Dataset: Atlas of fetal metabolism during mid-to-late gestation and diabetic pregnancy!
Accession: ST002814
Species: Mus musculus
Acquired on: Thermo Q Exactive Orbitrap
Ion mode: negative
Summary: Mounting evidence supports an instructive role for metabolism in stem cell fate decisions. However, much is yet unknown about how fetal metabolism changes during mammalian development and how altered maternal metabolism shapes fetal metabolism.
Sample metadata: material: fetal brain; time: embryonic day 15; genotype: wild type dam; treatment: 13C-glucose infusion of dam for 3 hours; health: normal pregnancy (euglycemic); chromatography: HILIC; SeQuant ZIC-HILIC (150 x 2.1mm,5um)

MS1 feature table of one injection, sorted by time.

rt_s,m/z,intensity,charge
576,528.4575,3.6e4,-
576,392.9023,3.3e4,-
576,748.0541,3.1e4,-
576,442.9737,3.0e4,-
576,365.0595,2.7e4,-
576,456.0205,2.7e4,-
576,532.9727,2.5e4,-
576,126.4976,2.4e4,-
576,264.9796,2.4e4,-
576,135.0495,2.4e4,-
579,254.9904,1.8e5,-
579,175.0347,1.5e5,-
579,467.0429,1.1e5,1
579,663.0232,8.9e4,1
579,766.0167,8.7e4,1
579,271.9993,6.2e4,-
579,415.0748,5.1e4,-
579,177.0417,4.5e4,-
579,501.0403,4.1e4,-
579,506.0367,2.6e4,-
579,384.0317,2.2e4,-
579,535.9477,2.0e4,-
579,264.9749,1.8e4,-
579,171.0759,1.8e4,-
582,263.0350,1.5e5,-
582,519.0503,1.3e5,1
582,264.0386,1.0e5,-
582,416.9650,1.0e5,-
582,317.0981,9.6e4,-
582,339.0351,6.8e4,-
582,134.9874,6.1e4,-
582,363.0187,6.1e4,-
582,360.0085,5.6e4,-
582,742.0663,5.3e4,1
582,96.9432,4.7e4,-
582,378.9804,4.6e4,-
582,576.9479,4.5e4,2
582,336.9990,4.0e4,-
582,282.0281,3.9e4,-
582,230.9958,3.8e4,-
582,583.9639,3.7e4,-
582,308.9775,3.6e4,-
582,296.0071,3.6e4,-
582,160.9607,3.3e4,-
582,260.1243,3.3e4,-
582,787.9924,3.2e4,-
582,525.0702,3.1e4,-
582,182.9440,2.3e4,-
582,770.0280,2.1e4,-
585,549.9357,5.4e4,1
585,373.0993,4.4e4,-
585,501.0874,3.7e4,-
585,393.0066,3.0e4,-
585,281.0034,2.7e4,-
585,282.9617,1.6e4,-
585,587.9374,1.5e4,-
585,74.0233,1.4e4,-
588,566.1217,7.4e4,1
588,569.1316,7.0e4,-
588,500.0811,6.6e4,-
588,545.1007,5.6e4,-
588,262.9621,4.1e4,-
588,407.0520,4.1e4,-
588,118.9971,3.5e4,-
588,263.0411,3.5e4,-
588,316.0330,3.1e4,-
588,349.0531,3.0e4,-
588,568.1278,2.5e4,-
588,361.0175,1.9e4,-
588,200.0023,1.8e4,-
591,511.1034,1.8e5,1
591,135.0196,1.3e5,-
591,194.9047,6.8e4,-
591,274.1402,6.6e4,-
591,810.0775,4.7e4,-
591,149.0077,2.4e4,-
591,426.5104,2.2e4,-
591,224.0819,2.2e4,-
591,341.1083,1.9e4,-
591,126.0294,1.8e4,-
591,113.0229,1.7e4,-
591,401.0941,1.6e4,-
591,629.2731,1.6e4,-
595,443.0151,2.1e5,1
595,495.1090,1.5e5,1
595,492.0848,1.4e5,-
595,629.1554,7.5e4,-
595,479.0362,6.3e4,-
595,121.5181,5.9e4,-
595,705.1491,5.8e4,-
595,459.0647,5.7e4,-
595,475.0848,5.6e4,-
595,545.1480,5.6e4,-
595,200.0551,5.0e4,-
595,129.0417,4.8e4,-
595,415.5192,4.3e4,-
595,444.1012,4.1e4,-
595,75.7707,4.1e4,-
595,832.0532,4.0e4,-
595,108.0365,3.9e4,-
